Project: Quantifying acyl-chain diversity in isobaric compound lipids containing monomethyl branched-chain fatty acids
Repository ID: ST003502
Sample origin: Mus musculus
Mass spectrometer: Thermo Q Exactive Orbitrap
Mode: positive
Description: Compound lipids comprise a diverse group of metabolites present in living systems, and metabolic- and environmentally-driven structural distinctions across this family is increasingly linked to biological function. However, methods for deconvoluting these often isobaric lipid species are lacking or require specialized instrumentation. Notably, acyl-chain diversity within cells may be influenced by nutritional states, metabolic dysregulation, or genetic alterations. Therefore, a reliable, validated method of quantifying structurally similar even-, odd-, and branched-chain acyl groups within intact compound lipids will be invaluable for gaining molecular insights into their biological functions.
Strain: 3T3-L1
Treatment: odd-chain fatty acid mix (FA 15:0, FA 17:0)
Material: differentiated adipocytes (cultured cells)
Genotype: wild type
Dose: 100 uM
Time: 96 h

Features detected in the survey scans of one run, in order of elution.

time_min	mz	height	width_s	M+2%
27.88	850.785	2.3e6	6	-
27.88	836.768	2.3e6	4	-
27.88	834.754	1.7e6	5	-
27.88	808.738	1.6e6	5	-
27.88	794.722	1.4e6	4	-
27.88	846.754	1.2e6	4	-
27.88	862.784	1.2e6	5	-
27.88	806.722	9.3e5	4	-
27.88	864.798	9.2e5	5	-
27.88	818.723	8.4e5	3	-
27.88	810.752	8.2e5	5	-
27.88	796.737	7.4e5	5	14
27.88	874.786	6.8e5	6	-
27.88	878.814	6.8e5	5	-
27.88	792.707	6.4e5	4	-
27.88	890.812	5.6e5	3	-
27.88	904.827	5.0e5	4	-
27.88	860.769	4.8e5	5	-
27.88	780.707	4.7e5	3	-
27.88	832.739	4.0e5	6	-
27.90	563.539	3.3e6	10	-
27.90	879.856	7.6e5	10	-
27.91	833.795	2.3e6	9	19
27.91	871.751	4.4e5	10	-
27.92	591.570	1.3e6	10	-
27.94	855.777	3.5e6	10	17
27.94	950.910	2.5e6	9	23
27.94	549.523	1.8e6	10	-
27.94	878.851	1.5e6	16	-
27.94	922.875	1.4e6	9	22
27.94	577.520	1.1e6	11	-
27.94	920.900	1.1e6	10	-
27.94	591.534	9.6e5	10	-
27.94	901.761	8.4e5	8	35
27.94	892.868	6.6e5	10	-
27.94	607.565	6.4e5	15	-
27.94	886.836	6.3e5	8	-
27.94	593.549	3.5e5	9	-
27.95	964.925	1.8e6	9	24
27.95	936.892	1.7e6	9	26
